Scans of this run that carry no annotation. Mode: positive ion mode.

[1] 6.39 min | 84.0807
84.0445:100 84.0557:13 84.0809:44

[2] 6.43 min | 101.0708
80.0292:3 101.0709:100

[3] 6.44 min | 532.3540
81.0336:1 83.0492:1 91.0541:3 111.0440:2 117.0698:1 119.0854:100 120.0887:37 133.0646:14 134.0680:6 135.0803:1 263.1274:1 375.1716:2 431.2348:1

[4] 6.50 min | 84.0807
84.0444:100 84.0556:25 84.0808:57

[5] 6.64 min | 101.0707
77.8699:3 101.0709:100

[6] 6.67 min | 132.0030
76.9716:1 79.9966:1 86.0602:1 86.0965:48 88.0042:48 89.0019:14 90.9766:100 97.0094:28 98.0074:11 98.0424:1 111.0203:2 114.0551:2 115.9639:19 116.9717:2 117.9594:7

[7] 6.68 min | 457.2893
85.0286:2 101.1204:2 104.9923:5 119.0853:4 169.0087:3 184.8887:56 185.8886:3 233.1122:42 252.8756:32 253.8761:3 259.1278:100 261.1434:35 287.1584:62 314.3475:3 320.8637:11

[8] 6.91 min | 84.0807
83.0361:2 84.0446:58 84.0557:44 84.0636:20 84.0808:100

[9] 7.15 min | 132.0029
86.0965:22 88.0042:18 89.0019:6 90.9766:100 97.0094:13 98.0073:2 114.0906:1 115.9640:5 121.9664:2

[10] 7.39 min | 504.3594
90.9764:1 158.9644:1 164.9901:1 235.0518:25 242.1932:1 263.2845:1 291.1139:47 347.1768:100 361.1904:2 373.1336:1 383.0758:1 403.2394:37 447.3438:1 459.3015:24 504.3568:8

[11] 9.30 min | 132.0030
86.0964:9 88.0042:100 89.0018:31 90.9765:66 97.0093:72 98.0073:7 115.9639:41 117.9592:7 121.9661:30

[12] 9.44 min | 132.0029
78.9991:5 86.0964:7 88.0043:100 89.0019:45 90.9766:71 97.0095:70 98.0072:25 111.0200:14 115.9642:31 117.9595:9 121.9660:20

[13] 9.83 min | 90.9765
79.0180:100 88.0042:20 88.0231:51 90.9765:5

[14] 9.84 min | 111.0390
77.9988:2 78.9987:3 79.0180:9 83.0605:2 87.0041:26 88.0042:100 90.9477:3 94.0289:1 96.0091:2 97.0095:47 99.0134:2 102.9562:1 106.0147:2

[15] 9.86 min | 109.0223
77.0013:10 86.0065:100 88.9524:4 95.0117:9 106.9629:1

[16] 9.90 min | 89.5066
77.9989:9 87.0041:100

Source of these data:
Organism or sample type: Homo sapiens
Mass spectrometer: Q Exactive
Material: tooth powder
Method: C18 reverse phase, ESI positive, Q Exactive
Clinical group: no disease reported
Extract: methanol-water (1:1)
Project: phase2 1000 teeth
